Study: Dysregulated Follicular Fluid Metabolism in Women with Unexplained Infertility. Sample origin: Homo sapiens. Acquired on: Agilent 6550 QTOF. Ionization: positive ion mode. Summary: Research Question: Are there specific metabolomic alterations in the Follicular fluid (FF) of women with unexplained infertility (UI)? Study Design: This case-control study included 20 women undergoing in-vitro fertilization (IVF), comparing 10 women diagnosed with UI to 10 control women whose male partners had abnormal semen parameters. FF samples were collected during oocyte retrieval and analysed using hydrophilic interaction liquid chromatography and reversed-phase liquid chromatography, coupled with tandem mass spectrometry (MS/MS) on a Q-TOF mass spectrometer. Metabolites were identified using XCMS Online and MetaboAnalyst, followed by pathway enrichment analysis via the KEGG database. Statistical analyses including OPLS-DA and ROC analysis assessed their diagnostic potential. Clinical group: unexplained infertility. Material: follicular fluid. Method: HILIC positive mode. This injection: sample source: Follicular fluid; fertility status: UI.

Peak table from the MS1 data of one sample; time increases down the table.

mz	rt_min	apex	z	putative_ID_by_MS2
340.1581	7.64	4.8e4	-
344.1320	7.64	3.2e4	1
277.1737	7.64	2.9e4	-
513.1181	7.64	2.8e4	1
326.1216	7.64	2.7e4	1
354.1374	7.64	2.6e4	-
171.0750	7.69	1.5e5	1	C7H11N2O3+
141.0647	7.69	6.3e4	-
266.1221	7.74	2.0e6	1	C10H20NO7+
248.1117	7.74	1.6e6	1
324.1641	7.74	5.5e5	1
230.1008	7.74	1.0e5	1
194.0797	7.74	2.2e4	-
182.0794	7.74	2.2e4	-
595.1615	7.74	2.0e4	-
337.1597	7.80	1.5e5	-
206.1007	7.80	6.0e4	1
319.1479	7.80	5.4e4	-
485.1233	7.80	3.6e4	1
469.1493	7.80	3.3e4	1
252.1437	7.80	3.2e4	-
253.1156	7.80	2.9e4	1
338.1682	7.80	2.3e4	-
309.1283	7.86	1.5e5	-
238.0904	7.86	4.3e4	-
273.1063	7.86	4.1e4	-
296.1316	7.86	2.5e4	-
596.2349	7.86	2.3e4	1
188.0900	7.86	2.1e4	-
293.1037	7.91	1.1e5	-
522.1996	7.91	1.1e5	1
291.1172	7.91	4.4e4	-
353.1531	7.91	4.4e4	-
229.1161	7.91	2.1e4	-
543.1294	7.96	2.2e5	1
527.1552	7.96	1.6e5	1	C18H32NaO16+
259.1272	7.96	1.2e5	1
220.0800	7.96	2.5e4	-
170.0798	7.96	2.2e4	-
264.1061	8.03	6.0e4	-
